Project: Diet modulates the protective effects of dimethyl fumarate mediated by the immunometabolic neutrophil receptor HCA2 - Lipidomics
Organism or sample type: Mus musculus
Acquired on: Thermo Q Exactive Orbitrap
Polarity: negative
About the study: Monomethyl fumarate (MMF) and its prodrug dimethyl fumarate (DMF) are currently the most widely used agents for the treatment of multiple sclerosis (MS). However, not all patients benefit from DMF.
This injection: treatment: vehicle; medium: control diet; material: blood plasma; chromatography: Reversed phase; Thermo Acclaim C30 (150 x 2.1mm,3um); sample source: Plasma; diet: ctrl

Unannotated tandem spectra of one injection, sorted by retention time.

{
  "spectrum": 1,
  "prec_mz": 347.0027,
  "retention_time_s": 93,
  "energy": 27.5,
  "ions": [[91.977, 16], [257.008, 85], [265.320, 13], [328.993, 100], [347.004, 63]]
}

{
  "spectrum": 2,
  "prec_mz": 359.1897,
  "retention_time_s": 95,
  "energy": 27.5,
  "ions": [[79.958, 100], [91.975, 6], [270.975, 4], [309.210, 4], [359.191, 44]]
}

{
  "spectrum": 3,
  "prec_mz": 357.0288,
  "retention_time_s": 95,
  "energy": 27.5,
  "ions": [[90.016, 2], [91.973, 3], [91.978, 3], [108.008, 2], [182.044, 3], [194.072, 2], [203.005, 2], [206.824, 3], [238.243, 2], [245.052, 3], [273.993, 4], [285.045, 4], [289.044, 4], [320.357, 3], [329.035, 6], [357.030, 100]]
}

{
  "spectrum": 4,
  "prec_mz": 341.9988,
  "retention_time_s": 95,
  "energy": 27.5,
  "ions": [[91.974, 40], [156.967, 25], [159.070, 27], [179.168, 23], [254.019, 71], [298.010, 100], [341.999, 92]]
}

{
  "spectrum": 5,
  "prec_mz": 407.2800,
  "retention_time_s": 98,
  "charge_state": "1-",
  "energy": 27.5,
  "ions": [[407.168, 1], [407.281, 100], [407.392, 1]]
}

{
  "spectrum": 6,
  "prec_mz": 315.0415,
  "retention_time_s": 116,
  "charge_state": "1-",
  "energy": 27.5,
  "ions": [[91.974, 1], [188.137, 1], [198.931, 1], [199.031, 1], [211.032, 1], [227.063, 1], [271.052, 11], [289.062, 4], [315.042, 100]]
}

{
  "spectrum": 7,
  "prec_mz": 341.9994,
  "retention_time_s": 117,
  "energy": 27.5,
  "ions": [[254.020, 33], [298.011, 100], [304.167, 16], [341.999, 57]]
}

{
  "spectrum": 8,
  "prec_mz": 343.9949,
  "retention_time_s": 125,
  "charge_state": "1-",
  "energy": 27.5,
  "ions": [[87.926, 3], [103.921, 16], [104.929, 11], [106.944, 2], [123.948, 2], [158.964, 15], [167.964, 3], [203.960, 3], [212.026, 7], [226.976, 4], [227.984, 21], [245.995, 16], [254.010, 3], [255.988, 3], [256.016, 53], [271.974, 5], [274.027, 6], [299.970, 3], [300.005, 100], [343.995, 63]]
}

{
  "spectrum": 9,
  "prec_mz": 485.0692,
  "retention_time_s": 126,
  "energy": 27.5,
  "ions": [[63.975, 25], [91.976, 100], [157.060, 27], [198.204, 30], [248.989, 46], [289.318, 26], [367.027, 43], [387.035, 58]]
}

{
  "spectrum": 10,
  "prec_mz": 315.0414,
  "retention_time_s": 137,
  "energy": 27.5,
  "ions": [[91.972, 1], [91.977, 1], [102.950, 1], [185.093, 1], [199.031, 1], [271.052, 14], [289.063, 3], [297.243, 1], [302.959, 1], [315.042, 100]]
}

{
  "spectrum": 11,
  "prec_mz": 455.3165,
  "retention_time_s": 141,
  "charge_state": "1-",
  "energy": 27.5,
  "ions": [[68.031, 2], [91.975, 6], [92.989, 2], [209.117, 3], [306.786, 2], [373.425, 3], [429.481, 2], [455.317, 100]]
}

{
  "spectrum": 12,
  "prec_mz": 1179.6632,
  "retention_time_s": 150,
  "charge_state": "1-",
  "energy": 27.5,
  "ions": [[91.974, 48], [91.979, 18], [224.069, 19], [283.244, 19], [303.795, 20], [327.234, 100], [552.308, 100], [852.512, 20], [1018.019, 22]]
}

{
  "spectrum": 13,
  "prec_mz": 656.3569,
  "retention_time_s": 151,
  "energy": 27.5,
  "ions": [[89.025, 100], [91.950, 6], [91.977, 17], [112.987, 12], [196.046, 6], [475.262, 6]]
}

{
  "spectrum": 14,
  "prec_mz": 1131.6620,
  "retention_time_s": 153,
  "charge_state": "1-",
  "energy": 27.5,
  "ions": [[224.070, 14], [242.081, 5], [259.243, 7], [279.233, 17], [283.243, 4], [303.233, 100], [327.233, 8], [504.310, 9], [528.310, 76], [552.310, 11]]
}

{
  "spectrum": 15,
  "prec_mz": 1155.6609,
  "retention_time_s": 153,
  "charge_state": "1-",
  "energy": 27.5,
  "ions": [[91.976, 28], [202.119, 9], [224.071, 31], [239.071, 11], [281.804, 9], [283.244, 29], [303.233, 100], [319.160, 9], [327.234, 51], [355.267, 9], [455.552, 11], [509.966, 9], [528.310, 80], [552.308, 66], [616.402, 10], [770.335, 12]]
}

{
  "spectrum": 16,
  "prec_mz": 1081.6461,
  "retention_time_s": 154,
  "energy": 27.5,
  "ions": [[91.976, 100], [207.793, 19], [253.218, 69], [303.233, 58], [478.294, 88], [528.311, 57], [910.853, 18], [1040.833, 20], [1079.586, 25]]
}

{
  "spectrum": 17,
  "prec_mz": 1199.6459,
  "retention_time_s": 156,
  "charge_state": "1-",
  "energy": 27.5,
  "ions": [[91.977, 100], [112.987, 89], [161.850, 19], [385.144, 19], [405.324, 19], [528.295, 21], [683.667, 21], [963.026, 21]]
}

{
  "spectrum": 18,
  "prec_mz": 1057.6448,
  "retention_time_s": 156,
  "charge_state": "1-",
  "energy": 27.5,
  "ions": [[91.976, 54], [253.218, 76], [279.233, 100], [478.293, 64], [504.312, 60], [719.574, 28], [750.269, 23], [839.870, 26], [1026.495, 26]]
}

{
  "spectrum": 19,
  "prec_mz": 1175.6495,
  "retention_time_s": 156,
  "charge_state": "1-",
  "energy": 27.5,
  "ions": [[91.973, 20], [91.978, 18], [107.074, 8], [112.987, 100], [250.989, 10], [279.233, 16], [303.233, 12], [307.051, 10], [319.294, 9], [504.313, 14], [566.767, 11], [825.300, 10]]
}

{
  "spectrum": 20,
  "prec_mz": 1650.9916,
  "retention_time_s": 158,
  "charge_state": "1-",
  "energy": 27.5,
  "ions": [[123.684, 9], [157.365, 10], [161.828, 10], [192.499, 14], [200.882, 11], [224.071, 19], [232.727, 14], [279.233, 54], [303.233, 74], [309.924, 15], [315.775, 14], [383.329, 14], [423.120, 15], [504.309, 87], [528.310, 100], [552.307, 18], [1293.568, 23]]
}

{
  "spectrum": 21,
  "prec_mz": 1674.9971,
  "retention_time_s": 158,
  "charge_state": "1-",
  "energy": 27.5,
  "ions": [[118.434, 49], [120.179, 53], [205.216, 80], [211.770, 62], [214.209, 71], [303.234, 100]]
}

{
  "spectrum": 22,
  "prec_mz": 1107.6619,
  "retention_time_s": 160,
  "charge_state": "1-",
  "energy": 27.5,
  "ions": [[91.977, 2], [168.044, 2], [224.070, 21], [242.081, 8], [259.243, 6], [279.233, 99], [279.258, 2], [303.233, 100], [504.310, 83], [528.310, 81], [528.391, 3]]
}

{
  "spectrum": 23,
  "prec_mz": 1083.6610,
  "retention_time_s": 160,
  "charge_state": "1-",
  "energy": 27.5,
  "ions": [[224.070, 9], [242.080, 2], [279.233, 100], [504.310, 95]]
}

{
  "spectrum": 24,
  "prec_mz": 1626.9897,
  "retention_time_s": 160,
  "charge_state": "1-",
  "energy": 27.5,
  "ions": [[132.077, 4], [138.692, 3], [159.403, 4], [180.569, 4], [192.368, 4], [224.070, 12], [245.762, 6], [278.775, 6], [279.233, 84], [303.233, 37], [366.170, 5], [504.311, 100], [516.338, 6], [528.310, 52]]
}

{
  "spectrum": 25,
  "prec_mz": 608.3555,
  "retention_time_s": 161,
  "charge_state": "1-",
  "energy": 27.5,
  "ions": [[89.025, 100], [91.978, 3], [224.070, 3], [279.233, 18], [504.309, 5]]
}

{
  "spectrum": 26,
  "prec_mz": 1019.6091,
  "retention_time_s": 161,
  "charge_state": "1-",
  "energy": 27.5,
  "ions": [[78.959, 4], [85.894, 3], [91.975, 13], [196.039, 9], [214.049, 5], [259.242, 4], [279.234, 11], [303.233, 100], [430.700, 5], [476.280, 6], [500.280, 36]]
}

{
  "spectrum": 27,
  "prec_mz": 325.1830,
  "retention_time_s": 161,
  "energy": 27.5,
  "ions": [[64.935, 1], [91.975, 2], [142.103, 1], [147.022, 1], [325.184, 100]]
}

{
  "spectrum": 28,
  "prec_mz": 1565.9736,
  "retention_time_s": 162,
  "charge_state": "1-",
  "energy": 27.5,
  "ions": [[123.282, 44], [149.415, 43], [157.874, 50], [161.809, 63], [172.968, 46], [264.659, 49], [316.184, 54], [457.179, 78], [484.055, 81], [514.450, 73], [1010.727, 100], [1262.771, 83], [1412.324, 92], [1427.496, 73]]
}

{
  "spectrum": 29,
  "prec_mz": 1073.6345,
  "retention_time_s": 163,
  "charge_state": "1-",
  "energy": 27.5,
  "ions": [[78.098, 13], [91.971, 19], [91.977, 74], [266.052, 14], [279.233, 99], [367.842, 18], [504.309, 100]]
}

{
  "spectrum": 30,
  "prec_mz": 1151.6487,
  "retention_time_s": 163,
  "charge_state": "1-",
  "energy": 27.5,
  "ions": [[91.977, 11], [112.987, 100], [162.799, 4], [279.233, 12], [414.702, 4], [504.310, 18], [791.061, 4]]
}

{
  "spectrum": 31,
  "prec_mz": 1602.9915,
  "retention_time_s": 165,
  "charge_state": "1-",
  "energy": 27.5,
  "ions": [[125.561, 4], [137.887, 5], [142.421, 5], [148.376, 6], [158.889, 5], [182.838, 6], [214.524, 6], [224.072, 6], [226.764, 6], [279.234, 84], [368.190, 7], [483.800, 8], [504.310, 100], [1023.529, 10]]
}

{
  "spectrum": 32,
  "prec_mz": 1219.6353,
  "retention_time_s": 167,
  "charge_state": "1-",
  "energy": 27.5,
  "ions": [[84.488, 13], [91.977, 71], [112.987, 100], [171.460, 16], [840.343, 15]]
}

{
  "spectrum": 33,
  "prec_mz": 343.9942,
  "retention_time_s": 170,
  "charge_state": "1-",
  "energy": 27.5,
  "ions": [[91.972, 17], [91.978, 11], [103.921, 26], [104.929, 13], [158.964, 16], [167.964, 6], [198.220, 6], [227.985, 20], [245.996, 15], [254.010, 9], [256.016, 48], [274.027, 9], [300.005, 100], [311.028, 7], [325.996, 11], [343.996, 63]]
}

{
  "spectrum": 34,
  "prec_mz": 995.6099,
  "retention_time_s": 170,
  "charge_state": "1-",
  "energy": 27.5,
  "ions": [[91.973, 82], [91.978, 62], [123.045, 33], [156.948, 37], [279.233, 100], [390.914, 38], [524.212, 42], [533.804, 40]]
}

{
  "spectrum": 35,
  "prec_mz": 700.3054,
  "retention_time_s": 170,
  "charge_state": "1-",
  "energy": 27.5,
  "ions": [[264.953, 100], [341.850, 94], [352.740, 78], [455.877, 89], [493.838, 97], [582.191, 96]]
}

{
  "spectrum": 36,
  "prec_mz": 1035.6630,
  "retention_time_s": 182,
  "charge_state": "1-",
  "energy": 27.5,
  "ions": [[224.070, 7], [242.080, 2], [255.233, 100], [480.310, 96]]
}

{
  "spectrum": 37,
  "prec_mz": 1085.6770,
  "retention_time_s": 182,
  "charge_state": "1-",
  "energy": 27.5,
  "ions": [[91.977, 57], [255.233, 63], [305.250, 100], [480.306, 59], [487.265, 13], [530.326, 62], [534.022, 12], [659.252, 20]]
}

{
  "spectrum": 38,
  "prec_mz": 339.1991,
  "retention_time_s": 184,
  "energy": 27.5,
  "ions": [[58.299, 2], [91.974, 6], [103.561, 3], [119.731, 3], [124.695, 3], [141.862, 2], [153.425, 2], [339.200, 100]]
}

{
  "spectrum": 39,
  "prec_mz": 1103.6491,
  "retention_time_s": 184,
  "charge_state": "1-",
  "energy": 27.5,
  "ions": [[89.022, 3], [91.975, 7], [112.987, 100], [223.047, 3], [255.233, 14], [277.785, 2], [301.370, 3], [425.865, 3], [480.308, 16]]
}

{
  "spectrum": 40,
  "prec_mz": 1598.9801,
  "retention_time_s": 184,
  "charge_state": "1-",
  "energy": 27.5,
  "ions": [[112.771, 8], [112.987, 100], [180.997, 10], [181.013, 9], [214.267, 9], [217.476, 9], [236.420, 11], [255.234, 32], [359.340, 12], [480.311, 68], [496.936, 16], [626.708, 13], [654.454, 15], [823.871, 16], [824.048, 12], [1568.707, 14]]
}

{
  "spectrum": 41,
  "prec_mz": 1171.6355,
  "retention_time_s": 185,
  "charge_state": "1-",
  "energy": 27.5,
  "ions": [[91.976, 100], [112.987, 90], [128.858, 13], [480.309, 15], [613.252, 16]]
}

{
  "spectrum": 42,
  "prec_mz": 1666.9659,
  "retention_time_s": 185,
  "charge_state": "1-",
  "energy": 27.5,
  "ions": [[134.151, 58], [165.551, 67], [191.967, 54], [285.555, 61], [289.583, 77], [319.355, 66], [321.891, 62], [348.450, 69], [395.084, 90], [445.641, 81], [557.582, 100], [930.187, 93], [1086.824, 90]]
}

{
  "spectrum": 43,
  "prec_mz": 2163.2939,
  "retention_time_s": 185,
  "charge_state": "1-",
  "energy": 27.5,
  "ions": [[248.662, 58], [251.578, 58], [255.234, 98], [292.856, 55], [480.308, 100], [587.745, 66]]
}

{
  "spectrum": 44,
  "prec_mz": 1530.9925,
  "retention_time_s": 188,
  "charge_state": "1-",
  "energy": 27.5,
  "ions": [[224.070, 6], [255.233, 79], [480.310, 100], [540.328, 2]]
}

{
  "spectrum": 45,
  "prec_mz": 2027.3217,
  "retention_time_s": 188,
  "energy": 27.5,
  "ions": [[224.069, 4], [255.233, 57], [256.236, 4], [480.310, 100], [481.314, 13], [540.335, 3]]
}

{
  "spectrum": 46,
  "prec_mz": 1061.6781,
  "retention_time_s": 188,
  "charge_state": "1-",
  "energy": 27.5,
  "ions": [[91.976, 3], [224.071, 6], [242.080, 5], [255.233, 62], [281.217, 4], [281.249, 100], [480.310, 69], [480.380, 3], [506.326, 50], [963.117, 2], [1018.189, 2]]
}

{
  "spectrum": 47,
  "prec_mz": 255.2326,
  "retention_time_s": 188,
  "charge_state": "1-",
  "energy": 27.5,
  "ions": [[91.975, 1], [255.233, 100]]
}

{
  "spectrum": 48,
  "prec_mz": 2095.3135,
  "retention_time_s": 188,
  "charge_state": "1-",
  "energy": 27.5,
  "ions": [[150.358, 4], [178.900, 4], [255.233, 39], [267.746, 5], [392.594, 6], [472.328, 5], [480.310, 100], [481.316, 14], [668.325, 6], [713.064, 6]]
}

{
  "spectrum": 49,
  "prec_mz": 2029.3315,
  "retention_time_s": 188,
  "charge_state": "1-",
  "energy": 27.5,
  "ions": [[224.070, 6], [255.233, 69], [256.237, 22], [257.240, 3], [315.684, 2], [480.310, 100], [481.313, 55], [482.316, 12], [1575.560, 3]]
}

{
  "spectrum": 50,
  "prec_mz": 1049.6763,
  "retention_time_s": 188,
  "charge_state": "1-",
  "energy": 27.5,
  "ions": [[91.976, 46], [255.234, 100], [263.926, 9], [336.339, 8], [429.301, 9], [480.310, 90], [758.045, 10]]
}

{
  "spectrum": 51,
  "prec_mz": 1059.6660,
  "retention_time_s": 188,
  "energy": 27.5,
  "ions": [[91.972, 42], [91.977, 100], [228.947, 42], [255.234, 64], [279.232, 48], [480.308, 85], [490.308, 48], [504.306, 57]]
}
